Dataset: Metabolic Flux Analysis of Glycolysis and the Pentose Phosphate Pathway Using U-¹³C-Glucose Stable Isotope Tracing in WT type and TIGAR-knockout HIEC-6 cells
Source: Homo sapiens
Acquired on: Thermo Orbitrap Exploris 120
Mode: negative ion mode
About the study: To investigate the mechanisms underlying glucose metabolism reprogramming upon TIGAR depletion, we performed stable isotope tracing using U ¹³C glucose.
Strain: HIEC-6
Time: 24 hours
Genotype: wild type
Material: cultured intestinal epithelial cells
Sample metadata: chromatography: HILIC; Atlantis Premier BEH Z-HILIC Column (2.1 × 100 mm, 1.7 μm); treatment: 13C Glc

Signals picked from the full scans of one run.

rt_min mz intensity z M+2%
4.79 389.1258 8.5e5 - -
4.79 74.0247 3.5e5 - -
4.79 391.1229 2.8e5 - -
4.79 566.0932 2.7e5 - -
4.80 280.1038 3.8e5 - -
4.80 416.1448 2.4e5 - -
4.80 114.9341 7.9e5 - -
4.80 266.9090 2.2e5 - -
4.80 284.9196 2.1e5 - -
4.81 160.9355 8.6e5 - -
4.81 154.0986 8.5e5 - -
4.81 99.9257 5.1e5 - -
4.81 118.9269 4.8e5 - -
4.81 192.9114 6.1e5 - -
4.82 176.8953 5.5e5 - -
4.82 492.1746 3.5e5 1 -
4.83 417.0925 2.7e5 1 -
4.83 607.2429 1.9e5 - -
4.83 136.8917 7.6e5 - -
4.83 170.0572 6.7e5 - -
4.83 242.1146 5.1e5 1 -
4.83 581.0987 4.7e5 1 -
4.83 380.1111 3.5e5 - -
4.83 286.1045 3.4e5 - -
4.83 267.0188 3.1e5 - -
4.83 507.1801 2.6e5 1 -
4.83 663.1020 2.4e5 1 -
4.83 79.9573 2.3e5 - -
4.84 275.0683 1.3e6 1 5
4.84 208.0523 8.8e5 1 10
4.84 499.0956 4.0e5 - -
4.84 173.0932 2.6e5 1 -
4.84 191.0496 2.5e5 - -
4.84 294.0378 2.5e5 - -
4.84 291.0632 2.5e5 - -
4.84 452.0277 1.9e5 - -
4.85 135.8948 3.3e5 - -
4.85 165.0404 3.2e5 - -
4.85 117.9287 1.7e6 - -
4.86 114.9341 8.4e5 - -
4.86 191.9838 7.1e5 - -
4.87 117.9287 1.8e6 1 -
4.87 136.8917 8.3e5 - -
4.87 236.9528 9.6e5 - -
4.88 114.9341 7.8e5 - -
4.88 574.9935 1.9e5 - -
4.88 177.9031 2.8e5 - -
4.88 273.8831 2.7e5 - -
4.88 192.9114 9.4e5 - -
4.88 154.9474 2.1e5 - -
4.89 168.9893 3.3e5 - -
4.89 236.9712 1.4e6 - -
4.89 387.0261 6.0e5 - -
4.89 118.9269 4.5e5 - -
4.89 469.0291 3.3e5 - -
4.89 159.9392 3.2e5 - -
4.90 305.0231 8.5e5 - -
4.90 399.9796 3.4e5 - -
4.90 551.0323 3.0e5 1 -
4.90 190.9860 2.6e5 - -
4.90 410.9873 2.1e5 - -
4.90 481.9827 5.9e5 - -
4.90 480.9850 4.0e5 - -
4.90 131.0350 2.2e5 - -
4.92 223.0200 5.8e5 - -
4.92 316.9789 2.3e5 - -
4.93 160.9360 3.6e5 - -
4.93 135.8948 3.4e5 - -
4.93 193.0652 4.4e5 - -
4.93 196.9100 2.8e5 - -
4.93 398.9819 2.5e5 - -
4.93 118.9695 2.1e5 - -
4.94 114.9342 7.0e5 - -
4.94 136.8917 1.0e6 - -
4.95 118.9269 4.1e5 - -
4.95 292.0804 3.4e5 - -
4.96 196.9027 4.2e5 - -
4.96 159.9392 2.7e5 - -
4.96 223.0200 5.1e5 1 -
4.97 117.9287 1.5e6 - -
4.97 176.8953 8.2e5 - -
4.98 118.9269 3.8e5 - -
4.99 130.0874 2.0e5 - -
5.00 191.9839 7.3e5 - -
5.02 176.8953 7.6e5 - -
5.03 118.9269 4.1e5 - -
5.03 160.9362 2.5e5 - -
5.04 378.0546 1.9e5 - -
5.04 195.0510 4.4e5 - -
5.04 266.9090 3.2e5 - -
5.04 299.0617 2.2e5 - -
5.04 460.0579 2.0e5 - -
5.05 313.9739 1.7e6 1 3
5.05 215.0520 1.3e6 1 -
5.05 140.0118 9.4e5 - -
5.05 451.0865 6.5e5 1 -
5.05 316.9840 5.0e5 - -
5.05 216.0989 4.7e5 1 -
5.05 454.0965 4.3e5 - -
5.05 78.9590 4.0e5 - -
5.05 571.2151 3.8e5 - -
5.05 284.9196 3.4e5 - -
5.05 114.9493 2.7e5 - -
5.05 170.0572 2.5e5 - -
5.05 330.9873 2.1e5 - -
5.05 200.0678 2.0e5 - -
5.05 568.2051 1.4e6 1 7
5.05 296.0517 7.5e5 1 -
5.05 299.0262 4.8e5 - -
5.06 389.1258 4.1e5 - -
5.06 152.9958 4.1e5 - -
5.06 238.9688 2.5e5 - -
5.06 159.9392 2.5e5 - -
5.07 453.0745 2.3e5 - -
5.07 313.1348 2.0e5 - -
5.07 117.9287 1.5e6 - -
5.07 176.8953 7.5e5 - -
5.07 114.9343 6.4e5 - -
5.08 167.9972 4.3e5 - -
5.09 114.9341 7.2e5 - -
5.10 117.9287 1.5e6 - -
5.10 114.9342 6.4e5 - -
5.10 118.9269 3.9e5 - -
5.11 203.0230 2.3e5 - -
5.12 114.9343 6.0e5 - -
5.13 117.9287 1.4e6 - -
5.14 116.9725 5.3e5 - -
5.15 136.8917 1.6e6 - -
5.15 216.8538 1.0e6 - -
5.15 114.9343 6.2e5 - -
5.16 117.9287 1.4e6 - -
5.16 136.8917 1.6e6 - -
5.16 137.8919 2.5e5 - -
5.17 106.9808 3.7e5 - -
5.18 176.8953 6.1e5 - -
5.18 216.9812 2.0e5 - -
5.18 225.0551 3.3e5 - -
5.19 269.0813 1.9e6 1 5
5.19 351.0843 2.2e5 1 -
5.19 106.9808 3.5e5 - -
5.20 163.0522 1.9e5 - -
5.21 135.8948 6.1e5 - -
5.21 165.0589 2.8e5 - -
5.21 191.9838 6.7e5 - -
5.22 201.0255 1.6e6 - -
5.22 176.8953 6.2e5 - -
5.22 235.9788 2.5e5 - -
5.22 161.0455 4.8e5 1 -
5.22 163.0522 4.0e5 1 -
5.22 165.0590 2.7e5 - -
5.22 203.0230 2.7e5 - -
5.23 669.1344 2.3e5 1 -
5.23 235.9797 2.0e5 - -
5.24 211.9292 2.4e5 - -
5.25 202.0263 2.6e5 - -
5.26 191.9838 6.3e5 - -
5.26 270.0030 2.3e5 - -
5.27 236.9528 7.6e5 - -
5.27 117.9287 1.4e6 - -
5.28 201.0255 1.6e6 - -
5.29 132.9002 3.2e5 - -
5.29 689.1007 2.5e5 1 -
5.29 667.1187 1.1e6 1 7
5.29 540.0539 8.9e5 1 8
5.29 567.0526 3.0e5 1 -
5.30 550.0874 1.6e6 1 5
5.30 672.1355 6.5e5 1 -
5.30 662.1020 3.1e5 - -
5.30 168.9894 3.6e5 - -
5.30 184.9703 3.3e5 - -
5.31 130.0420 1.4e6 - -
5.31 135.8948 8.0e5 - -
5.31 167.9665 6.6e5 - -
5.31 99.9258 1.6e6 - -
5.31 139.9809 1.4e6 - -
5.31 98.9391 8.2e5 - -
5.32 359.0449 9.7e5 1 -
5.32 261.9867 7.6e5 1 50
5.32 231.0986 5.4e5 - -
5.32 159.9392 3.6e5 - -
5.32 103.9494 2.7e5 - -
5.32 83.9308 2.5e5 - -
5.32 151.0626 1.5e6 - -
5.32 187.9841 1.2e6 - -
5.32 98.9392 1.1e6 - -
5.32 166.9603 9.2e5 - -
5.32 246.9712 9.1e5 - -
5.32 339.0696 8.8e5 1 -
5.32 319.0945 7.8e5 - -
5.32 349.0186 7.8e5 - -
5.32 105.0661 6.0e5 - -
5.32 371.0007 5.9e5 1 41
5.32 352.0232 5.3e5 1 30
5.32 209.9500 3.4e5 - -
5.32 341.0764 3.0e5 - -
5.32 314.1189 2.9e5 - -
5.32 121.9704 2.4e5 - -
5.32 565.0222 2.4e5 - -
5.32 316.0242 2.4e5 - -
5.32 168.9670 2.3e5 - -
